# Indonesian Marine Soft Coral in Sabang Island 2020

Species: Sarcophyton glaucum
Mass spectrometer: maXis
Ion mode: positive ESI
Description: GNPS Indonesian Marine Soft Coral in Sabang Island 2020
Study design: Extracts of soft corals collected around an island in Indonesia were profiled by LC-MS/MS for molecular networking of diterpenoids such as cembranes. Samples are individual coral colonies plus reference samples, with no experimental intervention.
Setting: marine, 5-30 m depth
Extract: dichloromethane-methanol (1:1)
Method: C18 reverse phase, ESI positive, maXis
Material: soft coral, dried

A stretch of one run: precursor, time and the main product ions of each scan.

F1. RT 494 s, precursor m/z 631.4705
Dominant [above 33% of base peak] at m/z 631.4694,343.2144.
Intermediate [8-33%] at m/z 629.4528,628.5158,344.2180.
Minor [below 8%] at m/z 629.5211,628.4373,613.4603,327.2184,325.1999.

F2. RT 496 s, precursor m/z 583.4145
Dominant [above 33% of base peak] at m/z 209.1150,199.1267,173.1126,171.0951,161.1080,145.0761,133.0746,119.0565,107.0551,105.0390.

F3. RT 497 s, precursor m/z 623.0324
Dominant [above 33% of base peak] at m/z 623.0311,540.0050.
Intermediate [8-33%] at m/z 558.0168,477.9857,475.9898,455.9813,415.9666,413.9684,393.9651,331.9434.

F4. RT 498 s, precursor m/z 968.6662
Dominant [above 33% of base peak] at m/z 968.6658,544.3632.
Intermediate [8-33%] at m/z 563.3774,562.3731,545.3650,314.0883,104.0761.
Minor [below 8%] at m/z 907.5511,546.3668,359.2110.

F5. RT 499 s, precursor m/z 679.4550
Dominant [above 33% of base peak] at m/z 343.2137,342.2046,341.1988.
Intermediate [8-33%] at m/z 619.3987,359.2101,344.2166,317.1609,313.2023,301.1653,243.1197.

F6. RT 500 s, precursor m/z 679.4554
Dominant [above 33% of base peak] at m/z 359.2101,343.2141,341.1988,317.1617.
Intermediate [8-33%] at m/z 679.4537,619.3945,375.2056,344.2179,342.2039,299.1493.

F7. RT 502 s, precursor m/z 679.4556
Dominant [above 33% of base peak] at m/z 359.2091,343.2139,317.1606.
Intermediate [8-33%] at m/z 679.4604,619.3972,344.2196,342.2050,341.1989,327.1841,299.1490.

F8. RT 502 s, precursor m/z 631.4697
Dominant [above 33% of base peak] at m/z 631.4698,343.2143.
Intermediate [8-33%] at m/z 629.4528,344.2165.
Minor [below 8%] at m/z 628.4404,613.4602,531.1990,359.2108,341.1998,327.2185.

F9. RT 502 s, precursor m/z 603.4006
Dominant [above 33% of base peak] at m/z 603.4024,326.2093,301.1633.
Intermediate [8-33%] at m/z 601.3877,327.2146,300.1579,299.1499,285.1342,257.1366,175.0872.

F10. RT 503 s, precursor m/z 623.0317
Dominant [above 33% of base peak] at m/z 623.0307,540.0035.
Intermediate [8-33%] at m/z 621.4086,558.0169,477.9853,475.9904,455.9847,413.9722,393.9636,331.9440.

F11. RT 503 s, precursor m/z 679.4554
Dominant [above 33% of base peak] at m/z 343.2150.
Intermediate [8-33%] at m/z 679.4561,619.3961,359.2096,344.2186,342.2060,341.1972,317.1612,301.1645,299.1492.

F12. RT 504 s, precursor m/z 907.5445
Dominant [above 33% of base peak] at m/z 907.5445.
Minor [below 8%] at m/z 905.6274,851.5573,742.4740,741.4503,656.3413,655.3332,603.4003,538.5121,104.0760.

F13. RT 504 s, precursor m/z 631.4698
Dominant [above 33% of base peak] at m/z 631.4694.
Intermediate [8-33%] at m/z 629.4540,343.2134.
Minor [below 8%] at m/z 628.6155,628.4393,613.4575,344.2173,341.2000,327.2194,325.2060.

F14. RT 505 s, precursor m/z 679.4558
Dominant [above 33% of base peak] at m/z 343.2141,341.1989.
Intermediate [8-33%] at m/z 679.4573,619.3951,375.2418,359.2109,344.2184,342.2055,317.1609,299.1501.

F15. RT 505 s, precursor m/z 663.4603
Dominant [above 33% of base peak] at m/z 663.4608,661.4495,359.2101,343.2137,341.1989,327.2183.
Intermediate [8-33%] at m/z 361.2247,357.1951,343.1801,317.1610.

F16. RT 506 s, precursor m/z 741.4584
Dominant [above 33% of base peak] at m/z 741.4593,184.0517.
Intermediate [8-33%] at m/z 739.5554,738.5581.
Minor [below 8%] at m/z 739.4999,493.2809,489.2438,343.2121,327.2209,104.0757.

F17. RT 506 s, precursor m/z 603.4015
Dominant [above 33% of base peak] at m/z 603.4015,327.2168,326.2104.
Intermediate [8-33%] at m/z 325.2034,301.1645,300.1573,299.1490,285.1320,283.1895,175.0867.

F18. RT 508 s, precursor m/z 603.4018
Dominant [above 33% of base peak] at m/z 603.4013,327.2174,326.2108,283.1899.
Intermediate [8-33%] at m/z 301.1645,300.1564,299.1494,297.2066,285.1324,175.0872.

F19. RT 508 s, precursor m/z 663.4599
Dominant [above 33% of base peak] at m/z 663.4590,359.2098,343.2144.
Intermediate [8-33%] at m/z 661.4488,361.2249,357.1952,344.2185,341.1987,327.2188,317.1617.

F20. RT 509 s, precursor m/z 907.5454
Dominant [above 33% of base peak] at m/z 907.5443.
Minor [below 8%] at m/z 746.4841,745.4929,660.3647,659.3643,652.2977,651.3005,314.2693,313.2636,104.0761.

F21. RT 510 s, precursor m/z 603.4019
Dominant [above 33% of base peak] at m/z 603.4017,327.2163,326.2107.
Intermediate [8-33%] at m/z 301.1645,300.1570,299.1491,297.2059,283.1909,188.0961,175.0866.

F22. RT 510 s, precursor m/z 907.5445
Dominant [above 33% of base peak] at m/z 907.5443.
Minor [below 8%] at m/z 768.4825,767.4715,745.4886,660.3623,659.3624,651.3028,603.4039,132.0746,104.0748.

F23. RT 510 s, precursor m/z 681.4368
Dominant [above 33% of base peak] at m/z 681.4356,343.2145.
Intermediate [8-33%] at m/z 679.4578,621.4115,369.1953,359.2088,344.2184,342.2043,341.1970,327.2178.

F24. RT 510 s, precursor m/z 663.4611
Dominant [above 33% of base peak] at m/z 343.2145.
Intermediate [8-33%] at m/z 663.4626,661.4498,603.4027,359.2094,357.1933,344.2174,341.1987,327.2178,317.1616.

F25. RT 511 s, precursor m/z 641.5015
Dominant [above 33% of base peak] at m/z 517.4769,516.4751,499.4675,498.4636,260.2224.
Intermediate [8-33%] at m/z 518.4870,500.4741,355.2147,334.3008,280.2496.

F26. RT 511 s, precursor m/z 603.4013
Dominant [above 33% of base peak] at m/z 603.4011,326.2103.
Intermediate [8-33%] at m/z 327.2153,301.1645,300.1570,243.1195,231.1185,188.0960,175.0873.
Minor [below 8%] at m/z 173.0714.

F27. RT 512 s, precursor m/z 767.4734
Dominant [above 33% of base peak] at m/z 767.4734,184.0517.
Intermediate [8-33%] at m/z 517.2742,491.2570.
Minor [below 8%] at m/z 765.5177,764.5675,518.2754,492.2607,333.2339,185.0555.

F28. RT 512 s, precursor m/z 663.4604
Dominant [above 33% of base peak] at m/z 663.4617,359.2104,343.2145,341.1986,327.2184.
Intermediate [8-33%] at m/z 661.4449,360.2133,344.2178,317.1606,301.1648.

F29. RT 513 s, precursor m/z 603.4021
Dominant [above 33% of base peak] at m/z 603.4019,327.2169,326.2107.
Intermediate [8-33%] at m/z 325.2039,301.1638,300.1555,299.1500,231.1188,188.0961,175.0873.

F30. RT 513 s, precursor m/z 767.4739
Dominant [above 33% of base peak] at m/z 184.0521.
Intermediate [8-33%] at m/z 767.4719,185.0556.
Minor [below 8%] at m/z 764.5756,517.2755,491.2627.

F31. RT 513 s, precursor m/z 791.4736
Dominant [above 33% of base peak] at m/z 791.4721,184.0521.
Intermediate [8-33%] at m/z 789.5670,789.5210,788.5740,731.5007,517.2713,515.2534.
Minor [below 8%] at m/z 732.5045,313.2630.

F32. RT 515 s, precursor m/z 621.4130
Dominant [above 33% of base peak] at m/z 558.0146,540.0040,477.9859,343.2160,317.1615.
Intermediate [8-33%] at m/z 561.3528,475.9901,415.9684,413.9686,393.9615.

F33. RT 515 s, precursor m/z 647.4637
Dominant [above 33% of base peak] at m/z 647.4660,645.4500,522.5233,343.2146,341.1992,327.2171.
Intermediate [8-33%] at m/z 520.5038,502.4930,342.2022,264.2536.

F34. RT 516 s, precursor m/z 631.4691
Dominant [above 33% of base peak] at m/z 631.4694,343.2148.
Intermediate [8-33%] at m/z 629.4519.
Minor [below 8%] at m/z 628.4468,504.4735,487.4714,486.4619,344.2172,327.2168,262.2386.

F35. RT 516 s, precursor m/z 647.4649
Dominant [above 33% of base peak] at m/z 647.4641,522.5213,343.2150,341.1991,327.2181.
Intermediate [8-33%] at m/z 645.4476,502.4925,359.2110,344.2208,301.1647.

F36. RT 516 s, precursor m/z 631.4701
Dominant [above 33% of base peak] at m/z 631.4687.
Intermediate [8-33%] at m/z 629.4510,343.2143.
Minor [below 8%] at m/z 628.4450,504.4775,486.4646,344.2188,341.1999,327.2184,262.2357.

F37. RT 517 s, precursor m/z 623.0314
Dominant [above 33% of base peak] at m/z 623.0320,540.0047.
Intermediate [8-33%] at m/z 558.0164,477.9846,475.9891,455.9834,415.9653,413.9714,393.9623,331.9437.

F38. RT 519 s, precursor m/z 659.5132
Dominant [above 33% of base peak] at m/z 535.4891,534.4853,517.4780,516.4743,262.2382.
Intermediate [8-33%] at m/z 536.4924,486.4641,343.2140,296.2461,263.2411.

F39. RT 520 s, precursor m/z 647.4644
Dominant [above 33% of base peak] at m/z 647.4626,645.4500,522.5211,343.2138,341.2003,327.2167,326.2107.
Intermediate [8-33%] at m/z 520.5071,502.4937,301.1653.

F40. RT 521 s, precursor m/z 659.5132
Dominant [above 33% of base peak] at m/z 535.4899,534.4857,516.4748,262.2381.
Intermediate [8-33%] at m/z 657.4355,517.4788,486.4631,343.2154,296.2466,263.2415.

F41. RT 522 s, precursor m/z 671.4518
Dominant [above 33% of base peak] at m/z 671.4505,546.5244,528.5126.
Intermediate [8-33%] at m/z 547.5263,530.5269,529.5158,415.2067,355.1786,262.2381,121.0717.

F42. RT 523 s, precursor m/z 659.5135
Dominant [above 33% of base peak] at m/z 657.4349,535.4885,534.4860,517.4785,516.4748,262.2379.
Intermediate [8-33%] at m/z 369.1957,343.2144,296.2462,263.2411.

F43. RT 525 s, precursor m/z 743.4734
Dominant [above 33% of base peak] at m/z 743.4732.
Intermediate [8-33%] at m/z 493.2739,491.2573,184.0521.
Minor [below 8%] at m/z 740.5650,495.2875,494.2783,492.2628,489.2421,313.2628.

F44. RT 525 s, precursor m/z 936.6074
Dominant [above 33% of base peak] at m/z 936.6081.
Minor [below 8%] at m/z 934.7893,879.5919,765.5172,743.4816,604.4050,603.4003,567.5546,566.5527,300.1563.

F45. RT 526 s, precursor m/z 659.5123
Dominant [above 33% of base peak] at m/z 657.4344,535.4886,534.4859,517.4781,516.4744,343.2142,262.2384.
Intermediate [8-33%] at m/z 341.1979,296.2466,263.2416.

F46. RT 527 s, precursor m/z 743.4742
Dominant [above 33% of base peak] at m/z 743.4724,184.0523.
Intermediate [8-33%] at m/z 740.4794.
Minor [below 8%] at m/z 741.5638,741.5009,740.5601,493.2719,492.2642,491.2578,185.0572.

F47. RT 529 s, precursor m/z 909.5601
Dominant [above 33% of base peak] at m/z 909.5599.
Minor [below 8%] at m/z 747.5065,660.3682,659.3654,654.3244,653.3141,314.2658,313.2593,132.0735,104.0758.

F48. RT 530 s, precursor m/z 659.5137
Dominant [above 33% of base peak] at m/z 535.4888,534.4858,516.4750,343.2149,262.2386.
Intermediate [8-33%] at m/z 657.4328,517.4778,359.2100,341.1986,317.1607.

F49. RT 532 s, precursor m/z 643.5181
Dominant [above 33% of base peak] at m/z 519.4935,518.4902,501.4829,500.4793,262.2382.
Intermediate [8-33%] at m/z 520.4974,280.2503,263.2416.
Minor [below 8%] at m/z 625.5060,502.4877.

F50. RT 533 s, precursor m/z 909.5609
Dominant [above 33% of base peak] at m/z 909.5599.
Intermediate [8-33%] at m/z 770.4948,104.0764.
Minor [below 8%] at m/z 852.5552,769.4898,687.4838,659.3613,603.3976,343.2119,132.0761.

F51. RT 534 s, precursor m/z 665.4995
Dominant [above 33% of base peak] at m/z 665.5003,663.4627,559.4869,558.4851,541.4763,540.4729,359.2108,343.2147,147.9879.
Intermediate [8-33%] at m/z 344.2183.

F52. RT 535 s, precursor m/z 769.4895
Dominant [above 33% of base peak] at m/z 769.4883,184.0520.
Intermediate [8-33%] at m/z 493.2732.
Minor [below 8%] at m/z 626.5250,625.5195,518.2774,517.2756,494.2820,185.0542.

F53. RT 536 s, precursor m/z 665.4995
Dominant [above 33% of base peak] at m/z 665.4999,663.4612,559.4885,558.4846,541.4766,540.4729,359.2110,343.2146,147.9880.
Intermediate [8-33%] at m/z 327.2182.

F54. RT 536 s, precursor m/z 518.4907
Dominant [above 33% of base peak] at m/z 518.4902,501.4821,500.4791,280.2502.
Intermediate [8-33%] at m/z 502.4896,281.2539,262.2379,95.0532.
Minor [below 8%] at m/z 334.2989,119.0573.

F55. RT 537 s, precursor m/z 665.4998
Dominant [above 33% of base peak] at m/z 665.5001,559.4882,558.4848,541.4763,540.4728,343.2144,147.9882.
Intermediate [8-33%] at m/z 663.4634,359.2104,129.9757.

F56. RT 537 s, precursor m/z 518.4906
Dominant [above 33% of base peak] at m/z 518.4888,501.4821,500.4790,280.2505.
Intermediate [8-33%] at m/z 334.2984,281.2515,262.2384.
Minor [below 8%] at m/z 105.0391,97.0690,95.0522.

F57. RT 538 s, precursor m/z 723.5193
Dominant [above 33% of base peak] at m/z 723.5192.
Intermediate [8-33%] at m/z 184.0528.
Minor [below 8%] at m/z 721.4960,720.5818,720.4804,661.5176,585.5258,518.4885,500.4797,262.2382.

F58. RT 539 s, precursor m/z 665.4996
Dominant [above 33% of base peak] at m/z 665.4992,559.4877,558.4841,541.4773,540.4730,343.2147,147.9879.
Intermediate [8-33%] at m/z 663.4617,344.2173,327.2180.

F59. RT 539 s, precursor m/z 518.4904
Dominant [above 33% of base peak] at m/z 518.4887,501.4824,500.4777,280.2506.
Intermediate [8-33%] at m/z 281.2559,262.2363.
Minor [below 8%] at m/z 334.2990,256.2493,133.0737,95.0532.

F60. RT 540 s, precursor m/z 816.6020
Dominant [above 33% of base peak] at m/z 816.6024,798.5919.
Intermediate [8-33%] at m/z 799.5957,184.0510,104.0757.
Minor [below 8%] at m/z 814.6196,800.6001,759.5270,687.4883,132.0743.

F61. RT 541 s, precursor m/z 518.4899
Dominant [above 33% of base peak] at m/z 518.4929,501.4826,500.4789,280.2492.
Intermediate [8-33%] at m/z 502.4904,334.2980,281.2505,262.2370,119.0573,91.0208.

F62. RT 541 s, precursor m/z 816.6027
Dominant [above 33% of base peak] at m/z 816.6022,798.5923.
Intermediate [8-33%] at m/z 799.5947,184.0518,132.0746,104.0762.
Minor [below 8%] at m/z 814.6283,801.5953,800.5983,105.0779.

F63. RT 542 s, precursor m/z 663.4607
Dominant [above 33% of base peak] at m/z 603.4023,343.2146,327.2182,326.2109.
Intermediate [8-33%] at m/z 604.4061,558.4843,540.4733,344.2183,317.1621,147.9884.

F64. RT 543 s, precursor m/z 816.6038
Dominant [above 33% of base peak] at m/z 816.6036.
Intermediate [8-33%] at m/z 799.5960,798.5920,104.0760.
Minor [below 8%] at m/z 814.6262,800.5984,687.4772,184.0516,178.0859,132.0741.

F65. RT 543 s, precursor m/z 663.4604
Dominant [above 33% of base peak] at m/z 603.4018,558.4855,540.4736,343.2147,327.2167,326.2108,147.9882.
Intermediate [8-33%] at m/z 604.4054,317.1609,188.0961.

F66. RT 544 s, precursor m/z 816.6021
Dominant [above 33% of base peak] at m/z 816.6024.
Intermediate [8-33%] at m/z 799.5948,798.5926,132.0748,104.0763.
Minor [below 8%] at m/z 814.6180,800.5970,745.4828,184.0518,178.0865.

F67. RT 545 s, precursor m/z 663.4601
Dominant [above 33% of base peak] at m/z 603.4010,343.2146.
Intermediate [8-33%] at m/z 604.4047,558.4835,540.4725,344.2171,327.2170,326.2105,317.1612,147.9878.

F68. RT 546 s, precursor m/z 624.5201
Dominant [above 33% of base peak] at m/z 624.5198,622.0289.
Intermediate [8-33%] at m/z 540.0060,207.1555,165.1404.
Minor [below 8%] at m/z 622.5047,477.9845,309.1952,189.1435,84.9942.

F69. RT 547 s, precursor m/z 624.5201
Dominant [above 33% of base peak] at m/z 624.5197,622.0287.
Intermediate [8-33%] at m/z 540.0032,207.1553,165.1407.
Minor [below 8%] at m/z 622.5024,309.1945,189.1432,144.0767,84.9938.

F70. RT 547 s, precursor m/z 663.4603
Dominant [above 33% of base peak] at m/z 343.2145.
Intermediate [8-33%] at m/z 603.4011,558.4841,540.4734,344.2178,327.2174,326.2106,317.1605,147.9883.
Minor [below 8%] at m/z 604.4023.

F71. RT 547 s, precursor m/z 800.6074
Dominant [above 33% of base peak] at m/z 800.6069.
Intermediate [8-33%] at m/z 184.0521,104.0759.
Minor [below 8%] at m/z 798.6235,797.6404,544.3603,185.0549,178.0850,132.0748,105.0795.

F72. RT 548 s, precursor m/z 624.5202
Dominant [above 33% of base peak] at m/z 624.5197,622.0291.
Intermediate [8-33%] at m/z 540.0028,207.1551,165.1403.
Minor [below 8%] at m/z 477.9852,189.1431,144.0760,109.0709,84.9942.

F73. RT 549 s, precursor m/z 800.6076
Dominant [above 33% of base peak] at m/z 800.6074,184.0520.
Intermediate [8-33%] at m/z 104.0761.
Minor [below 8%] at m/z 798.6311,797.6307,745.4857,544.3591,185.0547,132.0751,124.9728.

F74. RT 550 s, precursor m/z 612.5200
Dominant [above 33% of base peak] at m/z 612.5195.
Intermediate [8-33%] at m/z 297.1936,84.9943.
Minor [below 8%] at m/z 610.5030,298.1972,257.2326,239.2208,195.1544,177.1415,144.0765.

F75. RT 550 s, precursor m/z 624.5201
Dominant [above 33% of base peak] at m/z 624.5203,622.0284.
Intermediate [8-33%] at m/z 540.0020.
Minor [below 8%] at m/z 558.0154,477.9847,207.1549,165.1404.

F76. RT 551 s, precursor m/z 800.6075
Dominant [above 33% of base peak] at m/z 800.6074,184.0519.
Intermediate [8-33%] at m/z 104.0754.
Minor [below 8%] at m/z 798.6348,797.6311,343.2122,186.0564,185.0551,132.0753.

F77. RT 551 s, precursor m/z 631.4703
Dominant [above 33% of base peak] at m/z 631.4700.
Intermediate [8-33%] at m/z 629.4561,345.2322,327.2170.
Minor [below 8%] at m/z 628.4551,575.4290,491.4061,343.2122,328.2240,325.2062.

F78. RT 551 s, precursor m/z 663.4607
Dominant [above 33% of base peak] at m/z 604.4045,603.4016,343.2144.
Intermediate [8-33%] at m/z 344.2173,327.2168,326.2109,301.1648,299.1489,191.0841,147.9880.

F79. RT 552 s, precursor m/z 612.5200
Dominant [above 33% of base peak] at m/z 612.5195.
Intermediate [8-33%] at m/z 297.1936,84.9942.
Minor [below 8%] at m/z 610.5045,298.1978,257.2321,239.2209,195.1543,177.1420,144.0762.

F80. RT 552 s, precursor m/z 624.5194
Dominant [above 33% of base peak] at m/z 624.5200,622.0285.
Intermediate [8-33%] at m/z 540.0038.
Minor [below 8%] at m/z 558.0179,477.9857,207.1552,189.1426,165.1405.

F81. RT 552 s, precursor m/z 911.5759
Dominant [above 33% of base peak] at m/z 911.5743.
Minor [below 8%] at m/z 885.5573,746.4898,745.4832,659.3680,655.3256,579.2621,343.2112,132.0744,104.0761.

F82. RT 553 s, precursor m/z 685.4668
Dominant [above 33% of base peak] at m/z 685.4664.
Intermediate [8-33%] at m/z 429.2190,369.1952.
Minor [below 8%] at m/z 626.4487,625.4440,430.2235,387.2068,370.1989,329.2007,297.1724.

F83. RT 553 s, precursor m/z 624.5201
Dominant [above 33% of base peak] at m/z 624.5192,622.0284.
Intermediate [8-33%] at m/z 540.0034,207.1552.
Minor [below 8%] at m/z 558.0161,477.9845,189.1431,165.1407,84.9944.

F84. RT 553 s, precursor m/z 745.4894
Dominant [above 33% of base peak] at m/z 745.4891.
Intermediate [8-33%] at m/z 497.3047,184.0518.
Minor [below 8%] at m/z 686.4803,685.4644,499.3061,498.3093,490.2487,489.2415,313.2635.

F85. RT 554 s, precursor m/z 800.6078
Dominant [above 33% of base peak] at m/z 800.6068,184.0522.
Intermediate [8-33%] at m/z 185.0551,104.0762.
Minor [below 8%] at m/z 798.6230,797.6279,745.4921,343.2124,132.0745,105.0793.

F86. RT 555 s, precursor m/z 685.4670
Dominant [above 33% of base peak] at m/z 685.4666.
Intermediate [8-33%] at m/z 429.2193,369.1956.
Minor [below 8%] at m/z 626.4482,625.4436,430.2235,387.2060,370.1988,329.2008,213.1083.

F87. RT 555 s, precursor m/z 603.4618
Dominant [above 33% of base peak] at m/z 329.2011,311.1890,297.1725,279.1605,253.1430,213.1088,197.0759,195.0964,169.0785.
Intermediate [8-33%] at m/z 171.0934.

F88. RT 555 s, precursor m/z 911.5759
Dominant [above 33% of base peak] at m/z 911.5755.
Minor [below 8%] at m/z 749.5207,660.3655,659.3641,656.3317,655.3310,314.2667,313.2637,104.0761.

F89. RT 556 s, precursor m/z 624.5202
Dominant [above 33% of base peak] at m/z 624.5202,622.0290.
Intermediate [8-33%] at m/z 540.0037.
Minor [below 8%] at m/z 558.0170,477.9850,207.1552,165.1410.

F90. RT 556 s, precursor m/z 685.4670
Dominant [above 33% of base peak] at m/z 685.4666.
Intermediate [8-33%] at m/z 429.2196,369.1955.
Minor [below 8%] at m/z 626.4462,625.4452,430.2231,387.2063,370.1986,329.2000,213.1097.

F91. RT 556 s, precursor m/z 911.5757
Dominant [above 33% of base peak] at m/z 911.5754.
Minor [below 8%] at m/z 749.5228,685.4715,660.3649,659.3643,656.3334,655.3357,497.3032,313.2636,104.0762.

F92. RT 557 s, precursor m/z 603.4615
Dominant [above 33% of base peak] at m/z 601.4449,330.2043,329.2013,311.1873,297.1722,279.1605,213.1085,197.0755,195.0972,169.0781.

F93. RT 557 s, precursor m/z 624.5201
Dominant [above 33% of base peak] at m/z 622.0286.
Intermediate [8-33%] at m/z 624.5200,540.0034.
Minor [below 8%] at m/z 558.0159,477.9847,207.1555.

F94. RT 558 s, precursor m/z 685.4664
Dominant [above 33% of base peak] at m/z 685.4661.
Intermediate [8-33%] at m/z 429.2198,369.1954.
Minor [below 8%] at m/z 626.4459,625.4453,430.2227,387.2072,370.1989,329.2013,213.1090.

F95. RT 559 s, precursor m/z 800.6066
Dominant [above 33% of base peak] at m/z 800.6075,184.0518.
Intermediate [8-33%] at m/z 185.0558,104.0760.
Minor [below 8%] at m/z 798.6353,797.6308,132.0741.

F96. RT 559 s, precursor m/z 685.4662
Dominant [above 33% of base peak] at m/z 685.4654.
Intermediate [8-33%] at m/z 429.2188,369.1954.
Minor [below 8%] at m/z 682.5982,625.4470,432.2472,430.2223,370.1975,159.0935,151.0856.

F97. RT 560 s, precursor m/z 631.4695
Dominant [above 33% of base peak] at m/z 631.4680.
Intermediate [8-33%] at m/z 629.4565,575.4282,343.2151,327.2204.
Minor [below 8%] at m/z 628.4515,345.2315,341.2017,328.2235,325.2035.

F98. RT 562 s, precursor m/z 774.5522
Dominant [above 33% of base peak] at m/z 774.5521,184.0517.
Minor [below 8%] at m/z 772.5527,185.0560.

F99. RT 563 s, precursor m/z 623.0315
Dominant [above 33% of base peak] at m/z 623.0309,540.0029,477.9875.
Intermediate [8-33%] at m/z 558.0148,541.0088,475.9884,455.9832,415.9677,413.9695,393.9634.

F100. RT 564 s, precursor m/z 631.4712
Dominant [above 33% of base peak] at m/z 631.4714,629.4647.
Intermediate [8-33%] at m/z 373.2288,343.2148,327.2183,325.2030.
Minor [below 8%] at m/z 575.4295,345.2248,344.2188,341.1957.
